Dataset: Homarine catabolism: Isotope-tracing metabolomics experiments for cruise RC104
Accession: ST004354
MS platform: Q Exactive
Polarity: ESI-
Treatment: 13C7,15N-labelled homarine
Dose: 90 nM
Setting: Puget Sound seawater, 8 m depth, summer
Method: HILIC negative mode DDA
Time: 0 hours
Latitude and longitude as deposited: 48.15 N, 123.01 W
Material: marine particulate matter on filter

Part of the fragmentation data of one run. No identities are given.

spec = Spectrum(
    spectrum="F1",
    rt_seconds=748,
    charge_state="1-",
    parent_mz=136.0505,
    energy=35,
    msms=[
    (136.0507,100),
    (133.9838,41),
    (132.0226,20),
    (118.0400,24),
    (109.0396,32),
    (106.0397,37),
    (96.0317,43),
    (93.0333,25),
    (87.0688,20),
    (75.9933,28),
    (73.0102,22)
]
)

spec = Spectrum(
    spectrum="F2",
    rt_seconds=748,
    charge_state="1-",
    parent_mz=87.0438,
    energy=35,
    msms=[
    (87.0439,100),
    (77.0412,6),
    (73.0947,5)
]
)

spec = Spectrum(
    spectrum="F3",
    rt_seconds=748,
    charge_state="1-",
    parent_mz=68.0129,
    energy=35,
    msms=[
    (68.0129,100),
    (65.9973,2),
    (64.7647,1),
    (59.2302,1),
    (56.0775,1),
    (51.8779,1),
    (50.0024,34)
]
)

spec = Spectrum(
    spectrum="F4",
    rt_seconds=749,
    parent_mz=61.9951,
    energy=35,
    msms=[
    (61.9952,21),
    (61.9872,100)
]
)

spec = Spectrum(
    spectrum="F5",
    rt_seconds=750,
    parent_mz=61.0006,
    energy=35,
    msms=[
    (60.9919,100)
]
)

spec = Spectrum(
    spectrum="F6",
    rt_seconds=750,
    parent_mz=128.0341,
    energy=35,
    msms=[
    (128.0342,100),
    (96.0397,3),
    (84.0357,3),
    (79.9561,8),
    (73.0594,4),
    (69.9822,4),
    (67.0920,3),
    (58.9762,3),
    (54.0319,3)
]
)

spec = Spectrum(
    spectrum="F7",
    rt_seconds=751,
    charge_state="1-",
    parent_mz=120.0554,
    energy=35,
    msms=[
    (120.0556,100),
    (79.0290,2),
    (70.0690,2),
    (70.0112,2),
    (61.9871,7)
]
)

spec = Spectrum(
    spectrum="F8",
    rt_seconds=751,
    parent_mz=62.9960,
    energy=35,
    msms=[
    (62.9961,100)
]
)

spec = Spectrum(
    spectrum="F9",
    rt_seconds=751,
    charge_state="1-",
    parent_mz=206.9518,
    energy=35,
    msms=[
    (206.9521,100),
    (132.9834,8),
    (74.9927,1)
]
)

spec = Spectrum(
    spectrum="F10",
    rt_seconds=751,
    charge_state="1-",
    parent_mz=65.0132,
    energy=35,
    msms=[
    (65.0133,100),
    (64.9690,2),
    (64.0054,3),
    (63.9613,1)
]
)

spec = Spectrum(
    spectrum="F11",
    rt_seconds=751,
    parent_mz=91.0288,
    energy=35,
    msms=[
    (91.0290,100),
    (74.9895,65),
    (59.9661,8),
    (57.9030,5),
    (50.0024,15)
]
)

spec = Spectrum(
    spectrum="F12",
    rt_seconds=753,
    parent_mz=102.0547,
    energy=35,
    msms=[
    (102.0548,100),
    (99.0627,4),
    (86.9713,5),
    (75.9933,6),
    (74.9925,13),
    (73.0282,28)
]
)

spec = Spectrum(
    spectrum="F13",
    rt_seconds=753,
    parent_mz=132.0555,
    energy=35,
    msms=[
    (132.0556,87),
    (115.0024,18),
    (106.9073,6),
    (105.0447,31),
    (93.0002,12),
    (91.0289,100),
    (88.0392,58),
    (81.0445,25),
    (77.0133,10),
    (74.9925,71),
    (71.0126,9),
    (67.0289,67),
    (65.0133,12),
    (64.0179,6)
]
)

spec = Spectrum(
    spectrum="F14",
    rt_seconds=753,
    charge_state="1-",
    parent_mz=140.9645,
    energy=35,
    msms=[
    (74.9926,100),
    (63.9613,7)
]
)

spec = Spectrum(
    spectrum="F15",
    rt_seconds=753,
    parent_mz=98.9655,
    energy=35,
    msms=[
    (82.9530,100),
    (60.9922,62)
]
)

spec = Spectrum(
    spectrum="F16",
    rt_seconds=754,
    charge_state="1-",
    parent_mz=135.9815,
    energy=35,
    msms=[
    (135.9816,100),
    (133.9839,10),
    (96.0314,7),
    (76.9900,5),
    (76.0280,4),
    (75.9932,7),
    (75.9485,4),
    (75.9122,4),
    (70.9679,4),
    (65.9974,6),
    (64.9690,4),
    (63.9612,5)
]
)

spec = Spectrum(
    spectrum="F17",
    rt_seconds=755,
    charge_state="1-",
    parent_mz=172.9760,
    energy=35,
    msms=[
    (172.9761,90),
    (154.9586,3),
    (154.9464,20),
    (149.9620,2),
    (133.9840,2),
    (132.9833,100),
    (132.0558,4),
    (93.0443,2),
    (91.0289,2),
    (90.9701,12),
    (75.9933,2),
    (74.9926,51),
    (65.0133,2)
]
)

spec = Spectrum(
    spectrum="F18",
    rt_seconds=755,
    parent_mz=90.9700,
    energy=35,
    msms=[
    (90.9701,100),
    (74.9895,8),
    (59.9660,1),
    (54.0012,1),
    (50.0024,3)
]
)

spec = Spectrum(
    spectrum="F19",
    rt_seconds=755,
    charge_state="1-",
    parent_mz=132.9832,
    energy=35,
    msms=[
    (132.9832,100),
    (93.0001,2),
    (91.0288,1),
    (74.9925,9),
    (65.0133,1)
]
)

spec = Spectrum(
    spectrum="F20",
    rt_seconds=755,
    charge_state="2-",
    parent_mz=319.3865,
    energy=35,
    msms=[
    (310.9315,39),
    (306.3958,29),
    (293.9052,33),
    (293.4077,60),
    (292.9207,60),
    (292.9053,36),
    (284.4028,31),
    (283.9198,25),
    (280.9160,47),
    (280.4177,60),
    (279.9172,48),
    (271.9126,38),
    (271.4129,60),
    (270.9127,27),
    (267.9410,36),
    (267.9263,31),
    (267.4273,79),
    (266.9420,100),
    (266.9266,38),
    (258.4230,60),
    (257.9384,27),
    (257.9227,57),
    (254.4502,31),
    (254.4370,24),
    (245.9315,59),
    (245.4334,54),
    (244.9327,68),
    (82.9598,29)
]
)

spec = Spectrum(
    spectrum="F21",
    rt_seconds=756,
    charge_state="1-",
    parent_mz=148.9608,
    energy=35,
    msms=[
    (148.9609,100),
    (106.0399,1),
    (75.9934,1),
    (74.9926,55)
]
)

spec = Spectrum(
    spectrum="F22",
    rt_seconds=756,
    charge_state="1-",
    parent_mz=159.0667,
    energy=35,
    msms=[
    (159.0666,53),
    (144.0430,8),
    (140.9648,5),
    (135.9816,30),
    (134.9805,8),
    (132.9831,31),
    (132.0556,43),
    (119.0477,14),
    (118.0398,21),
    (116.0704,11),
    (115.0752,9),
    (115.0390,21),
    (106.0398,57),
    (104.0295,4),
    (99.0075,4),
    (97.0646,9),
    (93.0526,16),
    (91.0288,9),
    (90.9700,7),
    (90.0086,4),
    (89.0131,5),
    (85.0281,13),
    (78.9176,100),
    (76.9902,25),
    (74.9926,79),
    (65.0133,34),
    (61.9871,9),
    (59.0125,11)
]
)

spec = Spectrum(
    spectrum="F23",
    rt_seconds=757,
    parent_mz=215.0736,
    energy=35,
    msms=[
    (215.0735,100),
    (201.9464,1),
    (192.9717,1),
    (192.9511,1),
    (191.9746,1),
    (188.9535,1),
    (174.9403,3),
    (172.0031,1),
    (171.0195,1),
    (159.0104,2),
    (158.0074,2),
    (151.1225,1),
    (149.1154,13),
    (148.9608,11),
    (147.0998,8),
    (144.0081,4),
    (143.9995,4),
    (142.9962,4),
    (139.0416,2),
    (138.0385,3),
    (132.9833,2),
    (93.0526,4),
    (92.0495,3),
    (74.9926,2),
    (66.9648,23),
    (65.9570,10),
    (64.9690,1),
    (63.9612,1)
]
)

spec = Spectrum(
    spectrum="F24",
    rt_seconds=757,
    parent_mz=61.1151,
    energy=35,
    msms=[
    (60.9918,100)
]
)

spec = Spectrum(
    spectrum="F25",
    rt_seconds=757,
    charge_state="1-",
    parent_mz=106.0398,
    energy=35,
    msms=[
    (106.0399,100),
    (79.0289,1),
    (78.0693,1),
    (65.0133,16),
    (64.0181,11),
    (59.9953,1)
]
)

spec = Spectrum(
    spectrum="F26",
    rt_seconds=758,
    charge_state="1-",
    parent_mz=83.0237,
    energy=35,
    msms=[
    (83.0238,100),
    (66.9580,2),
    (65.0132,1)
]
)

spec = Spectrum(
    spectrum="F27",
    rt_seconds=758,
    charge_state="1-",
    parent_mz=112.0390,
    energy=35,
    msms=[
    (112.0393,100),
    (92.2471,42),
    (91.3053,34),
    (91.0672,33),
    (68.2170,42),
    (55.2373,32),
    (51.3311,43)
]
)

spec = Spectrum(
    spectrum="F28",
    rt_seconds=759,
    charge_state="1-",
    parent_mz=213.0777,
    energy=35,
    msms=[
    (213.0780,100),
    (157.0150,2),
    (156.0116,2),
    (149.1155,12),
    (148.1121,2),
    (147.0998,8),
    (146.0965,1),
    (142.0041,5),
    (141.0005,3),
    (137.0463,2),
    (136.0427,3),
    (134.0271,1),
    (93.0527,3),
    (92.0493,3),
    (66.9648,1),
    (65.9685,1),
    (65.9571,1),
    (64.9690,22),
    (63.9612,10)
]
)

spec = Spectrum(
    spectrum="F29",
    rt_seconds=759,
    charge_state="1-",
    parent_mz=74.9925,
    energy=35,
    msms=[
    (74.9926,100)
]
)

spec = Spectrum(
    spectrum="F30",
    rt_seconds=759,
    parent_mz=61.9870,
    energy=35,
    msms=[
    (61.9951,22),
    (61.9871,100)
]
)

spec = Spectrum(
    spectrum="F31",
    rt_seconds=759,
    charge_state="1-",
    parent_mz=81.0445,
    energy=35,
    msms=[
    (81.0446,100),
    (78.9578,18),
    (72.9820,1),
    (65.0133,20),
    (64.0181,4),
    (62.9629,2)
]
)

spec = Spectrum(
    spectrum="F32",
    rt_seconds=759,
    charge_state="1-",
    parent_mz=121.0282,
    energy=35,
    msms=[
    (121.0284,100),
    (97.9224,12),
    (94.9918,42),
    (93.0332,49),
    (65.9972,28)
]
)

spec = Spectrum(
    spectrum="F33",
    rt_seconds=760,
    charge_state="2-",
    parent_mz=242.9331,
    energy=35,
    msms=[
    (454.6724,12),
    (379.2764,15),
    (271.5482,13),
    (251.9384,15),
    (239.4329,12),
    (238.9204,18),
    (230.4438,21),
    (230.4322,24),
    (229.9434,27),
    (229.9321,44),
    (229.9156,17),
    (229.4334,22),
    (220.9381,17),
    (220.1032,24),
    (217.4538,16),
    (216.9537,33),
    (216.9432,21),
    (216.9253,23),
    (216.4436,18),
    (208.4488,47),
    (207.9483,100),
    (203.9638,11),
    (203.9529,12),
    (203.9359,24),
    (195.4594,16),
    (194.9585,27),
    (76.9901,13),
    (74.9925,43)
]
)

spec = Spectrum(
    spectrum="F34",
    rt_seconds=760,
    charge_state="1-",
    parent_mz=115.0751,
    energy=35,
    msms=[
    (115.0753,100),
    (96.0780,4),
    (93.8578,4),
    (76.0047,4),
    (75.9976,4),
    (74.9925,45),
    (73.0395,12),
    (71.0490,20),
    (71.0125,12),
    (53.0314,5),
    (51.9443,4)
]
)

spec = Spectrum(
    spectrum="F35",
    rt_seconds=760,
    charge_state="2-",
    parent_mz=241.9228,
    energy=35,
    msms=[
    (452.8137,15),
    (338.5491,12),
    (331.9362,17),
    (330.9369,17),
    (329.9384,18),
    (296.2033,13),
    (251.4394,16),
    (250.9390,23),
    (241.9227,85),
    (237.9352,14),
    (229.4444,15),
    (229.4327,20),
    (228.9440,32),
    (228.9329,100),
    (224.9605,18),
    (221.5373,20),
    (221.5267,14),
    (216.4438,23),
    (215.9540,14),
    (215.9431,53),
    (202.9536,19),
    (175.9746,13),
    (124.2964,11),
    (107.7879,11),
    (89.3254,13),
    (80.9733,13),
    (74.9926,100),
    (56.9253,12)
]
)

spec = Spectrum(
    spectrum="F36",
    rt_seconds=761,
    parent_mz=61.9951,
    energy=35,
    msms=[
    (61.9951,23),
    (61.9871,100)
]
)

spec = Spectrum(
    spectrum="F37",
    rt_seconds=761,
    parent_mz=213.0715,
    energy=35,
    msms=[
    (157.0153,10),
    (156.0116,7),
    (149.1155,56),
    (148.1122,7),
    (147.0999,35),
    (146.0968,3),
    (142.0041,23),
    (141.0005,16),
    (137.0464,7),
    (136.0427,12),
    (93.0527,15),
    (92.0493,15),
    (66.9649,4),
    (65.9684,7),
    (64.9690,100),
    (63.9612,47)
]
)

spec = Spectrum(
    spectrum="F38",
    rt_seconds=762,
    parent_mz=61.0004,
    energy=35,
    msms=[
    (60.9919,100)
]
)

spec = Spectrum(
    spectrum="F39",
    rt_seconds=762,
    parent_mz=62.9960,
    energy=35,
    msms=[
    (62.9961,100),
    (60.9919,1)
]
)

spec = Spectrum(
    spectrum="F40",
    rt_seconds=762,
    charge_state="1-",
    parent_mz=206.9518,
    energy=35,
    msms=[
    (206.9519,100),
    (132.9833,7),
    (74.9926,1)
]
)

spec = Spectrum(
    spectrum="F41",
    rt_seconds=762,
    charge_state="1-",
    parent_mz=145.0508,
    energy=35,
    msms=[
    (145.0509,48),
    (119.1393,8),
    (118.0399,100),
    (102.0548,7),
    (101.0597,10),
    (100.9251,7),
    (100.8644,7),
    (98.0420,7),
    (77.0132,14),
    (75.9723,8),
    (63.9201,6),
    (52.9330,6)
]
)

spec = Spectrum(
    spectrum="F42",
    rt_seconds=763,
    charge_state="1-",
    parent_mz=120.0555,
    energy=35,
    msms=[
    (120.0556,100),
    (93.0448,2),
    (79.0289,4),
    (77.9719,2),
    (66.9647,2),
    (65.0132,4),
    (61.9871,6)
]
)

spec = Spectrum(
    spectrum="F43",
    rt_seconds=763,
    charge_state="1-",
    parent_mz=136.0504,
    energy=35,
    msms=[
    (136.0508,100),
    (132.9524,34),
    (109.0397,58),
    (108.0448,31),
    (106.0400,52),
    (96.0316,48),
    (65.0132,36),
    (64.9691,35)
]
)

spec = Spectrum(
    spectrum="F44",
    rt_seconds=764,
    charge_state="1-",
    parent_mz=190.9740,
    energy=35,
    msms=[
    (190.9741,100),
    (172.9634,1),
    (164.9386,3),
    (150.9584,1),
    (132.9833,2),
    (90.9700,1)
]
)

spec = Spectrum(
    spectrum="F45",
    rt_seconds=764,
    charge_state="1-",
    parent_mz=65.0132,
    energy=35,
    msms=[
    (65.0133,100),
    (64.9690,2),
    (64.0055,3),
    (63.9611,1)
]
)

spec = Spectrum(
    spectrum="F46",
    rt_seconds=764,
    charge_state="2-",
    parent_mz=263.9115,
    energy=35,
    msms=[
    (377.5392,6),
    (296.7504,6),
    (281.9176,8),
    (272.9173,17),
    (263.9121,18),
    (259.9265,30),
    (259.4279,20),
    (251.4224,26),
    (250.9218,53),
    (250.9100,17),
    (250.4344,7),
    (250.4111,10),
    (246.9371,12),
    (238.4324,37),
    (237.9321,100),
    (229.4270,9),
    (228.9265,30),
    (225.4431,33),
    (224.9425,96),
    (224.4543,7),
    (222.1257,14),
    (216.4377,27),
    (215.9372,64),
    (211.9631,7),
    (211.9531,9),
    (203.4477,8),
    (202.9471,25),
    (76.0100,6)
]
)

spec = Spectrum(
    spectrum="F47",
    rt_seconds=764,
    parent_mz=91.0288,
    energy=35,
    msms=[
    (91.0289,100),
    (74.9895,64),
    (64.0180,5),
    (59.9662,6),
    (50.0024,27)
]
)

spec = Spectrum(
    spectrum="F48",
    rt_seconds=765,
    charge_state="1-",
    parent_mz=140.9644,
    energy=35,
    msms=[
    (74.9926,100),
    (63.9612,6)
]
)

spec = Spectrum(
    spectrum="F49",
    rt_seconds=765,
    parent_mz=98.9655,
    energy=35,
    msms=[
    (82.9529,95),
    (60.9922,59),
    (57.0335,100)
]
)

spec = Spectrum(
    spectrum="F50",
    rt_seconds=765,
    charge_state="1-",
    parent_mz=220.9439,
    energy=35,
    msms=[
    (220.9440,32),
    (219.1269,16),
    (216.9533,41),
    (207.9471,65),
    (203.9637,14),
    (198.9489,12),
    (195.9576,10),
    (194.9577,72),
    (190.9741,40),
    (178.9391,7),
    (159.9312,7),
    (158.8487,7),
    (143.0725,8),
    (140.0606,7),
    (130.1366,7),
    (101.0231,12),
    (75.9934,16),
    (75.9471,9),
    (74.9926,100)
]
)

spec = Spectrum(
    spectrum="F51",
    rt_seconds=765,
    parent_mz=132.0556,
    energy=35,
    msms=[
    (132.0556,37),
    (123.0710,2),
    (115.0025,26),
    (114.0184,4),
    (105.0446,13),
    (93.0001,4),
    (91.0289,36),
    (88.0392,100),
    (81.0446,8),
    (77.0132,3),
    (74.9926,26),
    (71.0126,16),
    (67.0289,24),
    (65.0134,4),
    (63.9028,2),
    (54.0373,2)
]
)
